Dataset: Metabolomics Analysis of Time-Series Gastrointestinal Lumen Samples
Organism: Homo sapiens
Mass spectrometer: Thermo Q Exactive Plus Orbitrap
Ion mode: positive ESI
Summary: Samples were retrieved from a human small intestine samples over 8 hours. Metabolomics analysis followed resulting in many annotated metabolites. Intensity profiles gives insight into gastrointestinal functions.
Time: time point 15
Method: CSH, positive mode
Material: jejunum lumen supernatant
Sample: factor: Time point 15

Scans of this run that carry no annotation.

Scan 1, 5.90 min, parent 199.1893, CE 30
- Top: 199.189
- Low: 74.097

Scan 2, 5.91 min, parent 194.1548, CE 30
- Top: 194.155
- Low: 98.060; 135.045

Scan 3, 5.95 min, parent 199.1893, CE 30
- Top: 199.189
- Low: 74.097; 83.086

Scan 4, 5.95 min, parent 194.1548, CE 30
- Top: 194.155
- Low: 98.060; 135.044

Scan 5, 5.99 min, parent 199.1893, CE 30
- Top: 199.189
- Low: 74.097

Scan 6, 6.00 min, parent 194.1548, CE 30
- Top: 194.155
- Low: 98.060; 135.045

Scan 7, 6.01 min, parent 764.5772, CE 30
- Top: 102.128

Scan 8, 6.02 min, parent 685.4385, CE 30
- Top: 685.438
- Low: 670.411

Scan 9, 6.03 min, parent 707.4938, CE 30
- Top: 495.267
- High: 439.206; 440.208; 496.270; 551.329; 552.334; 607.392; 608.396; 663.453; 664.459; 707.490
- Mid: 304.183; 383.142; 639.492

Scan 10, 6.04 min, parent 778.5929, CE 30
- Top: 116.144
- Mid: 74.097

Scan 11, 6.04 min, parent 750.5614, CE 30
- Top: 88.112

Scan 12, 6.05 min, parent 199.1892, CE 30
- Top: 199.189
- Low: 74.097

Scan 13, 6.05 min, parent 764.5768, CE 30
- Top: 102.128

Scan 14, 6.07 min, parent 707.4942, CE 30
- Top: 495.268; 496.272; 608.397; 664.459
- High: 439.205; 440.207; 551.334; 552.335; 607.392; 663.456
- Mid: 358.296; 383.143; 384.143; 707.487

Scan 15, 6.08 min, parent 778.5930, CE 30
- Top: 116.144
- Mid: 74.097

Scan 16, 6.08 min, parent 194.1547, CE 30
- Top: 194.155
- Low: 98.060; 135.045

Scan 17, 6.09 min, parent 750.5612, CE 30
- Top: 88.112

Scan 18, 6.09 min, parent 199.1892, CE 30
- Top: 199.189
- Low: 74.097

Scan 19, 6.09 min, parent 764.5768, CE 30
- Top: 102.128

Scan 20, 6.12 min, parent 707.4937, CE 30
- Top: 304.179; 495.268
- High: 496.270; 551.331; 607.397; 663.453
- Mid: 155.203; 183.793; 209.901; 247.972; 345.194; 383.143; 439.205; 707.500

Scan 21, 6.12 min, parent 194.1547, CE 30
- Top: 194.155
- Low: 98.060; 135.044

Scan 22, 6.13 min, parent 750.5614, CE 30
- Top: 88.112

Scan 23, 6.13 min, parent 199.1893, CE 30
- Top: 199.189
- Low: 74.097; 84.089; 196.964

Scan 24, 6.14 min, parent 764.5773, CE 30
- Top: 102.128

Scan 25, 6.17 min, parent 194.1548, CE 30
- Top: 194.155
- Low: 98.060; 135.045

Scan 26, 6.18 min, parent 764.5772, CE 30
- Top: 102.128

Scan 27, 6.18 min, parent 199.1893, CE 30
- Top: 199.189
- Low: 74.097; 83.086; 196.950

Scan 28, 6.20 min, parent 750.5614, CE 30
- Top: 88.112

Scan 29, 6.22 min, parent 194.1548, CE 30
- Top: 194.155
- Low: 98.060; 135.044

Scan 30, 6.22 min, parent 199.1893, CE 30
- Top: 199.189
- Low: 74.097; 196.927

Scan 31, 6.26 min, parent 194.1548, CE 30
- Top: 194.155
- Low: 98.060; 135.045

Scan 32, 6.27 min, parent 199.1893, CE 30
- Top: 199.189
- Low: 74.097; 196.938

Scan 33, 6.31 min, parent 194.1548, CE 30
- Top: 194.155
- Low: 98.060; 135.045

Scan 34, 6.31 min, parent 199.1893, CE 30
- Top: 199.189
- Low: 74.097; 83.086; 100.076; 196.936

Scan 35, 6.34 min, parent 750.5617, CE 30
- Top: 88.112
- Low: 304.185; 663.461

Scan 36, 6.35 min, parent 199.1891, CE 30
- Top: 199.189
- Low: 74.097; 83.086; 111.117

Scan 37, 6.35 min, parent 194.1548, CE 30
- Top: 194.155
- Low: 98.060; 135.045

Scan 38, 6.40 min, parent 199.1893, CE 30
- Top: 199.189
- Low: 74.097

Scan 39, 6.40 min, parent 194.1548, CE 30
- Top: 194.155
- Low: 98.060; 135.044

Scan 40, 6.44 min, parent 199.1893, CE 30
- Top: 199.189
- Low: 74.097; 83.086

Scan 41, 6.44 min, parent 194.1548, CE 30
- Top: 194.155
- Low: 98.060; 135.045

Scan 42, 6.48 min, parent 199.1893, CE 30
- Top: 199.189
- Low: 74.097; 83.086

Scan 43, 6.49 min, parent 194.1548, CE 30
- Top: 194.155
- Low: 98.060; 135.045

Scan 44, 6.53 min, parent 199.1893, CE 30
- Top: 199.189
- Low: 74.097; 83.086

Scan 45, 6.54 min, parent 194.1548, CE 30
- Top: 194.155
- Low: 98.060; 135.045

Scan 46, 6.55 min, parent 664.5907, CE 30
- Top: 496.271
- High: 239.064; 360.938; 552.338; 608.397; 656.922
- Mid: 129.119

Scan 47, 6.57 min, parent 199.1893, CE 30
- Top: 199.190
- Low: 74.097; 83.085; 111.117

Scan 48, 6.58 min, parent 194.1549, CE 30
- Top: 194.155
- Low: 98.060; 135.045

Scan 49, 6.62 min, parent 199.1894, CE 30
- Top: 199.190
- Low: 74.097

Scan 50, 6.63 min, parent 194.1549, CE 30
- Top: 194.155
- Low: 98.060; 135.044

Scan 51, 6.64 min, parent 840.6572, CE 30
- Top: 840.658
- Low: 210.155; 210.175; 502.339; 660.597

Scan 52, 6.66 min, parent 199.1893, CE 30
- Top: 199.190
- Low: 74.097; 83.086

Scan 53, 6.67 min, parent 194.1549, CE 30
- Top: 194.155
- Low: 98.060; 135.045

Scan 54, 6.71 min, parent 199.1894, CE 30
- Top: 199.189
- Low: 74.097; 83.086

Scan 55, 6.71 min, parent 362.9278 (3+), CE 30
- Top: 90.977; 158.965
- High: 226.952
- Low: 149.023; 198.263; 660.038

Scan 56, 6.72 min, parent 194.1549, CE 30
- Top: 194.155
- Low: 98.060; 135.044

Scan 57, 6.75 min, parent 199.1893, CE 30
- Top: 199.189
- Low: 74.097; 83.086; 100.076

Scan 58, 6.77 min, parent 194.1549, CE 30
- Top: 194.155
- Low: 98.060; 135.045

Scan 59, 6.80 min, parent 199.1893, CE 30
- Top: 199.189
- Low: 74.097; 111.117

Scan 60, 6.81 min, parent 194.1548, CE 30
- Top: 194.155
- Low: 98.060; 135.045

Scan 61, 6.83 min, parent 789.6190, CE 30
- Top: 789.618
- Low: 87.731; 87.738; 184.074; 197.395; 639.549

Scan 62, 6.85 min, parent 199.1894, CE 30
- Top: 199.189
- Low: 74.097; 100.076; 111.117

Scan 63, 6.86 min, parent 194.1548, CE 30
- Top: 194.155
- Low: 135.045

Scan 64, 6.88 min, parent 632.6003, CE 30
- Top: 102.128
- Mid: 85.101

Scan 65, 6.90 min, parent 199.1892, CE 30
- Top: 199.189
- Low: 74.097; 83.086; 100.076

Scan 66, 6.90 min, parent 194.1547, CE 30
- Top: 194.155
- Low: 98.060; 135.044

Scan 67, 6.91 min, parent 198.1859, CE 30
- Top: 198.186
- Low: 83.086; 97.101

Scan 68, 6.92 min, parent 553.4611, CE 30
- Top: 553.461
- Low: 196.560

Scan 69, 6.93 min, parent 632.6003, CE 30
- Top: 102.128
- Mid: 85.101

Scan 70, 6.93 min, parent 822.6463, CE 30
- Top: 822.647
- Low: 91.401; 91.408; 205.651; 278.914; 484.325

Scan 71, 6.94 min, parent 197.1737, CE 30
- Top: 197.174
- Low: 84.045

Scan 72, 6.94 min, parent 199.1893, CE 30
- Top: 199.189
- Low: 74.097; 83.086

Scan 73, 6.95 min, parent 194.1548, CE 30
- Top: 194.155
- Low: 98.060; 135.045

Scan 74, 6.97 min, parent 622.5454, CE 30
- Top: 622.545
- Low: 200.999; 227.005; 330.305; 369.070

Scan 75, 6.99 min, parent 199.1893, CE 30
- Top: 199.189
- Low: 74.096

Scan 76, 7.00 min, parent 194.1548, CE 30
- Top: 194.155
- Low: 98.060; 135.045

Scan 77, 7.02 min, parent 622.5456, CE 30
- Top: 622.545
- Low: 304.176; 330.306; 332.323; 352.288

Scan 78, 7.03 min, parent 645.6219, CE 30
- Top: 97.812; 111.796; 112.621; 242.139

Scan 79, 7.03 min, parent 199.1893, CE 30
- Top: 199.189
- Low: 74.097

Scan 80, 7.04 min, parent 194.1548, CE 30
- Top: 194.155
- Low: 98.060; 135.045

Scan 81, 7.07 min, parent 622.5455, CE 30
- Top: 622.545
- Low: 81.070; 98.866; 116.843; 186.834; 330.306; 339.291; 340.292; 456.412; 604.535

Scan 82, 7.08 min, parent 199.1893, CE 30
- Top: 199.189
- Low: 74.097; 100.076; 111.117

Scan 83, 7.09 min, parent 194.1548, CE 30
- Top: 194.155
- Low: 98.060; 135.044

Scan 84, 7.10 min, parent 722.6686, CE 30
- Top: 102.128
- Mid: 85.101

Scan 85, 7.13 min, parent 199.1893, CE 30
- Top: 199.189
- Low: 74.097; 83.086; 100.076

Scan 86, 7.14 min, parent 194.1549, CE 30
- Top: 194.155
- Low: 98.060; 135.045

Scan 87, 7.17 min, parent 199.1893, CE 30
- Top: 199.189
- Low: 74.097; 100.076

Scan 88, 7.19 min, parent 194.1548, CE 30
- Top: 194.155
- Low: 98.060; 135.045

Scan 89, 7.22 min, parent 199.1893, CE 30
- Top: 199.189
- Low: 74.097; 83.086

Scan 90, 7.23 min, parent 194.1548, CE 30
- Top: 194.155
- Low: 98.060; 135.045

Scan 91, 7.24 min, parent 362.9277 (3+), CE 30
- Top: 90.977; 158.965
- High: 226.952
- Low: 165.982; 183.427; 202.572; 279.872
